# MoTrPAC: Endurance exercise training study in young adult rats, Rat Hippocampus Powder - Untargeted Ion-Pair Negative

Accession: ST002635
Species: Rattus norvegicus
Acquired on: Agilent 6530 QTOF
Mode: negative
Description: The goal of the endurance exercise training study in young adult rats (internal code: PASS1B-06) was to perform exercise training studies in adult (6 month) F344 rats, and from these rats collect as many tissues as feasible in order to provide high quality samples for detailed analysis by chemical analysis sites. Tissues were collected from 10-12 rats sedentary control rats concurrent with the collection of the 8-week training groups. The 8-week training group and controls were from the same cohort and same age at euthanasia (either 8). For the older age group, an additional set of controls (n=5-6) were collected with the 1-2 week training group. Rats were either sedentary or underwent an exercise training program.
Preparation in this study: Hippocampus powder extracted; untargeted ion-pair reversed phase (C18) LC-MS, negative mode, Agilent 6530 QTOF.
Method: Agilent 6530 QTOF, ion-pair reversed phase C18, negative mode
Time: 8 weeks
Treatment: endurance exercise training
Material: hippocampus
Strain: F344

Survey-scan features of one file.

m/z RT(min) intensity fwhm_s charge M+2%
1077.060 6.27 1.2e3 7 1 -
1034.968 6.29 1.5e3 13 1 -
358.948 6.34 1.8e3 8 - -
1011.031 6.37 3.2e3 12 - -
609.112 6.37 1.2e3 5 - -
243.968 6.42 1.9e3 9 - -
1012.032 6.42 1.3e3 10 - -
419.048 6.49 2.2e3 6 - -
406.318 6.49 1.4e3 12 - -
307.035 6.49 1.3e3 6 - -
531.064 6.49 1.2e3 5 - -
201.038 6.50 1.2e3 4 - -
459.030 6.52 1.3e3 5 - -
89.025 6.54 3.7e3 13 - -
501.052 6.54 1.6e3 11 - -
229.013 6.54 1.4e3 6 - -
511.024 6.55 1.5e3 10 - -
489.042 6.57 3.4e3 8 - -
831.076 6.57 2.3e3 6 - -
571.045 6.57 1.9e3 7 - -
289.033 6.57 1.9e3 10 - -
861.086 6.57 1.7e3 6 - -
853.056 6.57 1.6e3 5 - -
771.053 6.57 1.4e3 11 - -
541.035 6.59 4.8e3 7 1 -
579.073 6.59 4.4e3 7 1 -
669.020 6.59 1.9e3 6 - -
483.049 6.59 1.9e3 8 - -
609.084 6.59 1.7e3 7 - -
951.035 6.59 1.3e3 8 - -
555.084 6.59 1.3e3 5 - -
653.050 6.59 1.2e3 8 - -
547.058 6.59 1.2e3 5 - -
490.994 6.59 1.1e3 8 - -
645.028 6.59 1.1e3 8 - -
525.072 6.60 4.0e3 7 - -
801.064 6.60 3.4e3 7 1 -
371.036 6.60 2.5e3 8 - -
543.097 6.60 2.5e3 6 - -
358.947 6.60 2.4e3 6 - -
921.024 6.60 1.9e3 7 - -
823.045 6.60 1.8e3 8 - -
943.005 6.60 1.6e3 7 - -
780.951 6.60 1.3e3 5 - -
807.083 6.60 1.3e3 6 - -
601.055 6.60 1.2e3 6 - -
639.013 6.62 2.3e3 9 - -
758.970 6.62 1.5e3 7 - -
485.095 6.62 1.4e3 6 - -
283.067 6.62 1.1e3 6 - -
660.993 6.64 2.1e3 9 - -
203.083 6.64 1.7e3 4 - -
509.086 6.64 1.2e3 7 - -
96.970 6.65 2.5e3 9 - -
1037.934 6.65 1.3e3 17 - -
191.020 6.65 1.3e3 9 - -
319.044 6.65 1.1e3 11 - -
270.932 6.67 4.6e3 4 - -
550.993 6.67 1.9e3 5 - -
461.049 6.67 1.1e3 9 - -
453.018 6.69 3.7e3 8 - -
713.048 6.69 2.7e3 6 1 -
744.983 6.69 2.1e3 9 - -
938.981 6.69 1.6e3 9 1 -
477.014 6.69 1.4e3 9 - -
1052.945 6.69 1.2e3 12 1 -
1095.016 6.69 1.2e3 9 - -
421.072 6.69 1.1e3 4 - -
907.044 6.70 2.3e3 5 - -
647.016 6.70 1.8e3 9 - -
932.973 6.70 1.5e3 6 - -
768.959 6.70 1.4e3 7 - -
470.998 6.70 1.4e3 8 - -
491.054 6.70 1.2e3 7 - -
819.027 6.72 4.0e3 8 1 -
1038.949 6.72 2.4e3 9 - -
650.959 6.72 2.1e3 8 - -
1007.006 6.72 2.0e3 9 - -
841.009 6.72 1.8e3 6 - -
813.012 6.72 1.8e3 5 - -
1079.054 6.72 1.6e3 5 - -
885.060 6.72 1.6e3 6 - -
754.952 6.72 1.5e3 7 - -
834.995 6.72 1.4e3 8 - -
268.983 6.72 1.3e3 8 - -
640.998 6.72 1.2e3 7 - -
634.992 6.74 5.0e3 8 - -
78.960 6.74 4.6e3 8 - -
1185.036 6.74 3.4e3 7 1 -
1179.020 6.74 3.3e3 6 1 -
822.972 6.74 3.0e3 6 - -
440.991 6.74 2.7e3 7 - -
1013.022 6.74 2.4e3 7 - -
917.002 6.74 2.2e3 8 - -
985.024 6.74 2.1e3 6 1 -
1104.988 6.74 1.5e3 7 1 66
1126.965 6.74 1.2e3 11 - -
1196.990 6.74 1.1e3 7 - -
1157.037 6.74 1.1e3 6 - -
724.996 6.75 5.1e3 6 - -
1075.038 6.75 4.7e3 6 - -
462.978 6.75 4.6e3 9 - -
918.992 6.75 4.5e3 7 1 -
1022.985 6.75 4.3e3 8 1 19
1112.987 6.75 4.1e3 8 1 -
552.984 6.75 4.0e3 7 - -
1016.969 6.75 3.6e3 6 1 -
1069.022 6.75 3.4e3 5 1 -
574.965 6.75 3.0e3 7 - -
1001.002 6.75 2.4e3 6 - -
666.059 6.75 2.2e3 6 - -
1188.980 6.75 2.2e3 6 - -
742.968 6.75 2.2e3 6 - -
570.954 6.75 2.2e3 7 - -
1110.992 6.75 1.9e3 7 1 -
994.986 6.75 1.9e3 6 - -
1108.977 6.75 1.9e3 6 - -
914.982 6.75 1.6e3 5 - -
1163.055 6.75 1.6e3 5 - -
1034.944 6.75 1.5e3 5 - -
570.284 6.75 1.2e3 7 - -
746.979 6.77 4.0e3 8 1 -
1194.997 6.77 3.0e3 7 - -
752.995 6.77 2.8e3 8 - -
1119.002 6.77 2.1e3 7 1 -
300.048 6.77 1.7e3 10 - -
1130.958 6.77 1.7e3 6 - -
1051.947 6.77 1.5e3 18 - -
398.940 6.77 1.4e3 5 - -
592.937 6.77 1.3e3 9 - -
1136.934 6.77 1.1e3 7 - -
678.956 6.77 1.1e3 9 - -
925.007 6.79 5.3e3 8 1 16
656.976 6.79 2.9e3 9 - -
850.970 6.79 2.9e3 9 - -
940.974 6.79 2.4e3 8 - -
844.957 6.79 2.3e3 8 - -
386.985 6.79 2.1e3 9 - -
484.960 6.79 1.9e3 9 - -
341.005 6.79 1.7e3 8 - -
1044.966 6.79 1.6e3 9 - -
1134.971 6.79 1.5e3 7 - -
580.985 6.79 1.2e3 9 - -
1039.954 6.79 1.1e3 7 1 -
401.025 6.79 1.1e3 8 - -
389.098 6.80 4.9e3 4 - -
672.946 6.80 1.3e3 9 - -
829.993 6.80 1.2e3 8 - -
1038.093 6.82 5.1e3 4 - -
522.054 6.82 5.0e3 4 - -
1173.162 6.82 4.5e3 4 - -
688.052 6.82 3.9e3 4 - -
867.085 6.82 3.4e3 3 - -
770.062 6.82 2.3e3 7 1 -
882.049 6.82 2.0e3 3 - -
1057.068 6.82 1.5e3 4 - -
1076.042 6.82 1.4e3 7 - -
1158.204 6.83 5.1e3 3 - -
516.039 6.83 3.9e3 5 - -
905.132 6.83 3.7e3 4 1 -
1023.133 6.83 3.5e3 4 - -
1017.117 6.83 3.4e3 4 - -
1175.175 6.83 2.4e3 5 1 -
580.122 6.83 2.3e3 5 - -
1084.166 6.83 2.3e3 5 - -
841.094 6.83 2.1e3 5 - -
1192.141 6.83 2.1e3 3 - -
996.142 6.83 2.0e3 7 - -
895.170 6.83 2.0e3 8 - -
325.991 6.83 1.9e3 9 - -
588.086 6.83 1.9e3 7 - -
1004.150 6.83 1.6e3 4 - -
679.105 6.83 1.5e3 5 - -
1132.205 6.83 1.4e3 9 - -
1020.125 6.83 1.2e3 7 - -
534.010 6.83 1.2e3 4 - -
406.003 6.85 4.7e3 10 1 -
749.087 6.85 3.7e3 10 1 -
653.113 6.85 3.5e3 7 - -
1114.238 6.85 3.5e3 7 1 44
986.189 6.85 3.3e3 9 1 -
1181.775 6.85 3.1e3 3 2 -
1130.206 6.85 2.9e3 4 - -
1170.160 6.85 2.7e3 4 - -
691.062 6.85 1.8e3 9 - -
1172.157 6.85 1.8e3 5 - -
671.076 6.87 4.5e3 9 - -
1170.782 6.87 3.8e3 4 2 -
1040.203 6.87 3.5e3 8 - -
1159.791 6.87 3.2e3 6 2 -
1144.752 6.87 2.4e3 7 1 -
1172.276 6.87 2.4e3 6 2 -
666.075 6.87 2.2e3 9 - -
288.067 6.87 2.2e3 7 - -
741.041 6.87 2.1e3 7 - -
128.036 6.87 2.0e3 9 - -
1096.268 6.87 1.7e3 5 - -
1056.169 6.87 1.3e3 8 - -
743.043 6.87 1.2e3 7 - -
1066.730 6.87 1.2e3 5 - -
